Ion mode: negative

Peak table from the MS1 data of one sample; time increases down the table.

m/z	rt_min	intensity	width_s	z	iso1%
242.944	30.74	2.0e3	41	-	-
572.851	30.74	1.8e3	118	-	-
545.262	30.74	1.3e3	22	-	-
287.953	30.74	1.3e3	144	-	-
465.272	30.74	1.2e3	19	-	-
1092.528	30.78	3.1e3	28	1	80
304.113	30.78	2.1e3	146	-	-
689.269	30.78	2.0e3	12	-	-
649.368	30.78	1.8e3	148	-	-
1321.659	30.78	1.8e3	142	-	-
593.283	30.78	1.7e3	23	-	-
438.933	30.83	2.8e3	150	-	-
319.083	30.83	1.9e3	18	-	-
422.925	30.87	1.3e3	140	-	-
1111.526	30.91	3.9e3	13	-	-
725.196	30.91	1.1e3	16	-	-
795.372	30.91	1.0e3	142	-	-
429.178	30.96	1.2e3	21	-	-
1268.512	31.00	6.6e3	13	1	56
547.273	31.00	3.6e3	13	-	-
1213.681	31.00	3.4e3	148	1	74
1084.514	31.00	3.4e3	13	1	60
1230.523	31.00	2.5e3	13	1	69
174.052	31.00	1.4e3	18	-	-
1130.463	31.00	1.3e3	11	-	-
1265.991	31.00	1.1e3	80	-	-
278.918	31.00	1.1e3	142	-	-
1178.441	31.00	1.1e3	33	-	-
1336.499	31.00	1.1e3	13	-	-
393.214	31.05	1.9e3	19	-	-
1319.659	31.05	1.8e3	83	-	-
1152.550	31.09	3.4e3	13	1	44
1078.551	31.13	1.5e4	14	1	58
1146.541	31.13	2.2e3	15	-	-
821.843	31.13	1.5e3	10	-	-
567.174	31.18	4.5e3	17	1	28
174.956	31.18	1.9e3	119	-	-
723.247	31.22	6.5e3	12	1	32
692.070	31.29	5.1e3	17	-	-
1178.528	31.29	2.7e3	8	-	-
593.117	31.32	8.3e3	5	1	26
791.101	31.32	5.8e3	19	-	-
843.123	31.32	4.4e3	17	-	-
903.095	31.32	4.2e3	11	-	-
593.268	31.32	2.2e3	17	-	-
1051.294	31.32	1.9e3	105	-	-
751.174	31.35	7.9e3	11	-	-
593.191	31.35	7.2e3	14	-	-
406.564	31.35	6.7e3	12	-	-
1207.561	31.35	5.3e3	15	1	64
701.081	31.35	4.4e3	14	-	-
593.209	31.35	4.3e3	17	-	-
797.116	31.35	3.8e3	17	-	-
885.106	31.35	3.6e3	15	-	-
661.643	31.35	3.3e3	7	-	-
974.292	31.35	3.3e3	12	-	-
593.052	31.35	3.2e3	7	-	-
593.035	31.35	3.0e3	11	-	-
593.018	31.35	1.9e3	11	-	-
656.149	31.37	1.4e4	11	-	-
835.107	31.37	1.4e4	14	1	40
319.580	31.37	1.3e4	11	-	-
683.185	31.37	1.3e4	14	1	29
593.655	31.37	1.1e4	11	-	-
1209.299	31.37	1.0e4	11	1	67
651.112	31.37	1.0e4	12	-	-
691.119	31.37	8.9e3	11	1	48
148.289	31.37	8.7e3	14	-	-
330.572	31.37	8.1e3	14	-	-
924.228	31.37	8.0e3	9	-	-
627.147	31.37	6.8e3	12	2	70
693.077	31.37	6.8e3	12	-	-
739.084	31.37	6.7e3	12	-	-
1000.221	31.37	6.0e3	7	1	100
677.102	31.37	5.9e3	14	-	-
235.718	31.37	5.7e3	14	-	-
949.100	31.37	5.1e3	11	-	-
905.092	31.37	4.3e3	14	-	-
738.075	31.37	4.0e3	14	-	-
220.383	31.37	4.0e3	17	-	-
314.566	31.37	3.9e3	14	-	-
407.563	31.37	3.5e3	14	-	-
223.460	31.37	3.3e3	19	-	-
855.261	31.37	2.0e3	34	-	-
697.118	31.40	1.4e4	19	1	29
353.575	31.40	1.1e4	14	2	37
1010.252	31.40	8.9e3	14	1	49
683.124	31.40	6.3e3	7	-	-
213.055	31.40	6.2e3	11	-	-
594.124	31.40	3.4e3	14	-	-
637.118	31.40	3.1e3	5	-	-
593.243	31.40	3.1e3	12	-	-
593.001	31.40	1.6e3	12	-	-
593.422	31.40	1.5e3	17	-	-
587.355	31.43	5.3e3	12	-	-
599.058	31.43	5.1e3	12	-	-
943.084	31.43	4.2e3	14	-	-
599.082	31.43	3.8e3	15	-	-
593.235	31.43	3.5e3	14	-	-
593.259	31.43	3.2e3	14	-	-
814.343	31.43	2.5e3	9	-	-
613.237	31.53	4.1e3	18	-	-
1152.551	31.56	4.8e3	10	1	49
917.241	31.56	3.1e3	9	-	-
1111.523	31.56	1.5e3	9	-	-
967.271	31.61	1.5e3	10	-	-
921.272	31.61	1.5e3	15	-	-
892.256	31.69	3.3e3	13	-	-
438.932	31.69	2.5e3	77	-	-
569.077	31.69	2.0e3	312	-	-
384.080	31.69	1.4e3	130	-	-
417.178	31.74	6.3e3	19	1	19
429.131	31.74	4.0e3	16	-	-
373.188	31.74	2.8e3	21	-	-
221.963	31.74	1.8e3	79	-	-
721.241	31.74	1.7e3	14	-	-
977.464	31.74	1.7e3	8	-	-
947.453	31.74	1.1e3	19	-	-
448.117	31.74	1.1e3	77	-	-
406.062	31.74	1.0e3	71	-	-
530.899	31.74	1.0e3	78	-	-
311.583	31.74	9.8e2	14	-	-
669.170	31.78	1.4e4	14	1	31
691.152	31.78	3.9e3	14	1	38
283.062	31.78	2.0e3	16	-	-
485.165	31.78	1.8e3	19	-	-
843.136	31.78	1.3e3	14	-	-
811.234	31.83	7.3e3	11	1	39
483.186	31.83	5.0e3	16	1	19
589.163	31.83	3.9e3	16	1	32
460.915	31.83	2.8e3	77	-	-
464.909	31.83	1.9e3	84	-	-
242.944	31.83	1.9e3	86	-	-
174.052	31.83	1.6e3	31	-	-
416.908	31.83	1.6e3	75	-	-
429.178	31.83	1.4e3	16	-	-
207.600	31.83	1.4e3	14	-	-
551.174	31.83	1.2e3	14	-	-
878.340	31.83	1.1e3	75	-	-
1112.561	31.83	1.0e3	48	-	-
461.241	31.83	1.0e3	16	-	-
718.304	31.87	1.7e3	19	1	50
405.169	31.87	1.5e3	16	-	-
316.948	31.87	1.4e3	73	-	-
907.292	31.92	4.5e3	17	1	48
698.218	31.92	1.5e3	78	-	-
683.185	31.92	1.4e3	14	-	-
417.214	31.92	1.3e3	17	-	-
673.274	31.97	8.0e3	14	1	33
348.921	31.97	3.7e3	83	1	15
969.262	31.97	3.6e3	14	-	-
897.272	31.97	2.3e3	14	-	-
891.238	31.97	1.5e3	11	-	-
380.129	32.02	3.3e3	237	1	22
1075.234	32.02	1.5e3	11	-	-
350.099	32.02	1.5e3	75	-	-
1077.226	32.02	1.2e3	20	-	-
658.043	32.02	1.1e3	71	-	-
1126.572	32.06	1.3e4	13	1	53
248.961	32.06	1.3e3	73	-	-
1137.666	32.06	1.3e3	35	-	-
1081.513	32.06	1.2e3	18	-	-
627.326	32.06	1.2e3	39	-	-
798.338	32.10	8.8e3	12	2	77
949.468	32.10	8.6e3	14	1	49
775.335	32.10	2.7e3	18	2	75
752.332	32.10	1.6e3	12	2	72
832.834	32.10	1.5e3	10	-	-
290.944	32.10	1.4e3	77	-	-
1017.458	32.10	1.2e3	11	-	-
652.297	32.14	1.4e4	11	2	70
1259.601	32.14	1.3e4	11	1	63
1150.534	32.14	3.4e3	11	1	66
1249.573	32.14	2.0e3	9	-	-
549.090	32.14	1.8e3	16	-	-
1042.649	32.14	1.6e3	75	-	-
571.074	32.14	1.4e3	72	-	-
224.763	32.14	1.3e3	62	-	-
1145.623	32.14	1.1e3	46	-	-
1092.529	32.14	1.1e3	10	1	56
983.229	32.18	1.2e4	14	1	45
315.754	32.18	8.8e3	14	3	39
979.241	32.18	4.2e3	14	1	53
565.194	32.18	3.8e3	17	-	-
1031.204	32.18	3.6e3	14	1	57
1037.221	32.18	3.6e3	14	1	45
503.127	32.18	2.7e3	16	-	-
1327.589	32.18	2.6e3	11	-	-
1051.217	32.18	2.1e3	11	-	-
1027.179	32.18	1.9e3	14	-	-
1029.175	32.18	1.8e3	14	-	-
1099.193	32.18	1.5e3	9	-	-
1123.215	32.18	1.2e3	9	-	-
109.481	32.18	1.1e3	64	-	-
836.364	32.18	1.1e3	70	-	-
795.373	32.18	1.1e3	43	-	-
1167.224	32.21	1.2e4	14	1	55
1162.534	32.21	1.1e4	14	1	63
1268.512	32.21	4.4e3	11	1	49
1048.540	32.21	4.2e3	11	1	48
1084.517	32.21	4.0e3	11	-	-
1296.366	32.21	3.4e3	11	1	46
547.275	32.21	3.2e3	11	2	64
947.753	32.21	2.2e3	9	-	-
947.317	32.21	2.0e3	11	-	-
1086.515	32.21	1.9e3	9	-	-
222.765	32.21	1.6e3	104	-	-
953.297	32.21	1.2e3	9	-	-
945.323	32.21	1.1e3	63	-	-
268.962	32.25	1.3e3	19	-	-
1050.301	32.25	1.1e3	71	-	-
503.179	32.25	1.1e3	16	-	-
845.219	32.29	1.2e3	10	-	-
552.066	32.29	1.0e3	34	-	-
416.090	32.33	1.2e4	196	1	18
354.937	32.33	3.6e3	193	-	-
1182.565	32.33	3.5e3	13	1	69
617.211	32.33	2.5e3	13	-	-
397.155	32.38	6.4e3	16	1	17
310.931	32.38	1.2e3	78	-	-
419.137	32.38	1.1e3	16	-	-
328.119	32.42	3.6e3	21	-	-
484.078	32.42	2.9e3	86	1	22
374.125	32.42	2.1e3	21	-	-
373.141	32.42	2.0e3	23	-	-
709.275	32.42	1.3e3	16	-	-
531.210	32.42	1.2e3	19	-	-
479.251	32.47	2.6e3	19	-	-
905.240	32.51	9.8e3	14	1	44
947.454	32.51	4.5e3	14	1	43
798.337	32.51	2.7e3	14	-	-
1405.652	32.51	1.6e3	14	-	-
426.135	32.51	1.1e3	73	-	-
866.304	32.51	1.0e3	68	-	-
685.237	32.56	3.1e3	14	1	28
939.281	32.56	1.2e3	11	-	-
413.183	32.56	1.1e3	16	-	-
174.052	32.61	1.6e3	53	-	-
493.100	32.61	1.5e3	14	-	-
422.925	32.61	1.1e3	77	-	-
591.059	32.61	1.0e3	77	-	-
1033.287	32.61	1.0e3	24	-	-
377.183	32.61	9.9e2	14	-	-
350.918	32.65	2.3e3	82	-	-
505.136	32.65	1.4e3	13	-	-
962.503	32.65	1.3e3	14	1	63
721.275	32.70	2.6e3	21	-	-
546.049	32.70	1.0e3	73	-	-
289.950	32.70	1.0e3	71	-	-
572.850	32.74	1.8e3	53	-	-
1322.659	32.74	1.0e3	42	-	-
365.524	32.81	1.4e4	8	3	48
1132.479	32.81	1.2e4	9	1	47
1226.518	32.81	1.0e4	9	1	80
1130.479	32.81	8.9e3	12	1	49
160.957	32.81	6.9e3	192	-	-
1140.586	32.81	6.9e3	9	1	62
1180.518	32.81	6.1e3	12	1	59
1338.513	32.81	5.9e3	9	1	59
582.278	32.81	5.3e3	9	2	52
691.264	32.81	5.0e3	19	1	47
1017.457	32.81	4.5e3	13	1	50
1113.548	32.81	3.7e3	8	-	-
1211.577	32.81	3.2e3	10	-	-
1196.485	32.81	3.1e3	8	-	-
1319.658	32.81	2.6e3	106	1	88
1169.445	32.81	2.2e3	12	-	-
579.173	32.84	7.7e3	16	1	31
1148.527	32.84	3.3e3	9	-	-
474.736	32.84	2.6e3	9	-	-
1208.576	32.84	2.4e3	7	-	-
795.312	32.84	2.3e3	12	-	-
625.179	32.84	2.2e3	7	-	-
573.350	32.84	1.7e3	26	-	-
650.373	32.84	1.4e3	19	-	-
1399.667	32.87	3.9e3	14	1	74
668.254	32.87	2.2e3	118	-	-
729.276	32.87	1.0e3	17	-	-
565.157	32.90	2.9e3	15	-	-
174.956	32.90	1.8e3	88	-	-
223.463	32.90	1.8e3	18	-	-
1288.525	32.93	1.4e4	12	1	62
1282.508	32.93	8.8e3	12	1	77
1186.469	32.93	8.3e3	12	1	61
162.954	32.93	5.5e3	296	-	-
1236.508	32.93	5.0e3	8	1	70
610.272	32.93	3.9e3	10	-	-
1394.507	32.93	3.8e3	8	1	70
465.271	32.93	3.6e3	16	-	-
1204.513	32.93	3.6e3	9	-	-
1169.537	32.93	2.9e3	10	-	-
1321.660	32.93	2.0e3	98	-	-
426.135	32.93	1.3e3	91	-	-
1261.613	32.96	1.1e4	10	1	66
653.304	32.96	7.9e3	12	2	72
1210.509	32.96	6.1e3	12	1	67
1196.575	32.96	5.9e3	10	1	52
867.298	32.96	1.7e3	27	-	-
418.905	32.96	1.4e3	80	-	-
1215.608	32.99	9.6e3	10	1	64
1213.680	32.99	4.8e3	72	1	69
835.358	32.99	2.2e3	192	-	-
1136.665	32.99	2.2e3	75	-	-
888.233	33.03	2.7e3	36	-	-
658.794	33.07	3.7e3	11	2	49
290.944	33.07	1.4e3	98	-	-
1275.594	33.10	3.0e3	14	1	71
1229.592	33.10	1.7e3	13	-	-
1033.285	33.14	1.2e4	14	1	48
660.294	33.14	6.8e3	12	2	68
482.650	33.14	5.4e3	14	2	45
987.280	33.14	4.6e3	12	1	40
321.770	33.14	2.8e3	14	-	-
459.187	33.14	9.8e2	21	-	-
525.160	33.18	2.1e3	18	-	-
866.304	33.18	1.2e3	37	-	-
501.235	33.18	1.1e3	14	-	-
413.182	33.22	9.8e3	16	1	20
709.275	33.22	5.1e3	19	1	27
524.205	33.22	4.5e3	21	1	29
457.172	33.22	2.7e3	18	-	-
795.311	33.22	1.7e3	16	-	-
677.143	33.22	1.7e3	14	-	-
741.265	33.22	1.1e3	19	-	-
503.178	33.22	1.0e3	9	-	-
1222.554	33.26	2.5e3	9	-	-
761.267	33.26	2.3e3	14	1	46
536.205	33.26	1.9e3	16	-	-
719.196	33.26	1.5e3	181	-	-
1144.535	33.26	1.4e3	9	-	-
751.305	33.30	2.4e3	9	2	72
314.950	33.30	1.5e3	98	-	-
1343.617	33.34	1.1e4	11	1	50
1457.610	33.34	3.4e3	16	-	-
631.262	33.34	3.0e3	19	-	-
804.292	33.34	1.7e3	9	-	-
805.293	33.34	1.7e3	14	-	-
999.163	33.34	1.4e3	9	-	-
458.621	33.38	1.2e4	14	2	40
939.222	33.38	1.1e4	12	1	44
953.214	33.38	7.2e3	12	1	42
305.750	33.38	5.8e3	14	3	45
1137.210	33.38	5.3e3	12	1	67
1001.192	33.38	2.5e3	12	-	-
671.305	33.38	1.9e3	9	-	-
1099.221	33.38	1.2e3	9	-	-
923.286	33.41	2.8e3	12	1	44
477.199	33.41	2.5e3	19	-	-
939.280	33.41	1.9e3	12	-	-
945.326	33.41	1.2e3	35	-	-
723.246	33.41	1.1e3	24	-	-
905.239	33.45	3.7e3	12	-	-
746.196	33.45	1.6e3	10	-	-
433.209	33.45	1.1e3	10	-	-
448.117	33.45	1.0e3	44	-	-
963.281	33.50	4.0e3	17	1	44
1094.544	33.50	2.0e3	14	-	-
779.279	33.50	1.9e3	10	-	-
568.073	33.54	7.1e3	331	-	-
447.094	33.54	4.5e3	14	1	26
947.251	33.54	3.6e3	21	1	55
350.917	33.54	2.4e3	74	-	-
698.217	33.54	1.6e3	89	-	-
395.112	33.58	2.8e3	190	-	-
442.926	33.58	1.7e3	159	-	-
547.108	33.58	1.5e3	23	-	-
271.062	33.58	1.2e3	20	-	-
433.115	33.62	4.7e3	20	1	23
1049.294	33.62	3.2e3	166	-	-
1100.690	33.62	2.6e3	61	1	45
219.966	33.62	2.5e3	82	-	-
607.205	33.62	2.3e3	20	-	-
463.256	33.62	1.8e3	53	-	-
1109.201	33.62	1.8e3	13	-	-
278.918	33.62	1.0e3	67	-	-
1001.223	33.65	6.7e3	13	1	44
740.313	33.65	6.0e3	18	2	87
933.232	33.65	4.7e3	11	1	50
479.121	33.65	3.1e3	20	-	-
443.616	33.65	2.7e3	13	-	-
1107.200	33.65	2.4e3	18	-	-
909.211	33.65	2.0e3	11	-	-
653.087	33.65	1.9e3	13	-	-
180.973	33.65	1.7e3	188	-	-
1170.056	33.65	1.2e3	11	-	-
949.275	33.65	1.0e3	13	-	-
655.081	33.65	1.0e3	13	-	-
1011.306	33.65	1.0e3	62	-	-
1079.429	33.69	1.2e4	13	1	44
1085.446	33.69	1.0e4	13	1	53
949.970	33.69	9.9e3	10	1	25
1191.424	33.69	8.6e3	13	1	38
1088.534	33.69	8.1e3	13	1	56
160.957	33.69	7.1e3	32	-	-
1007.429	33.69	6.5e3	10	1	49
1031.396	33.69	5.3e3	13	1	45
1298.581	33.69	5.2e3	13	1	60
1033.432	33.69	4.1e3	10	-	-
971.451	33.69	4.1e3	11	1	55
983.464	33.69	4.0e3	6	-	-
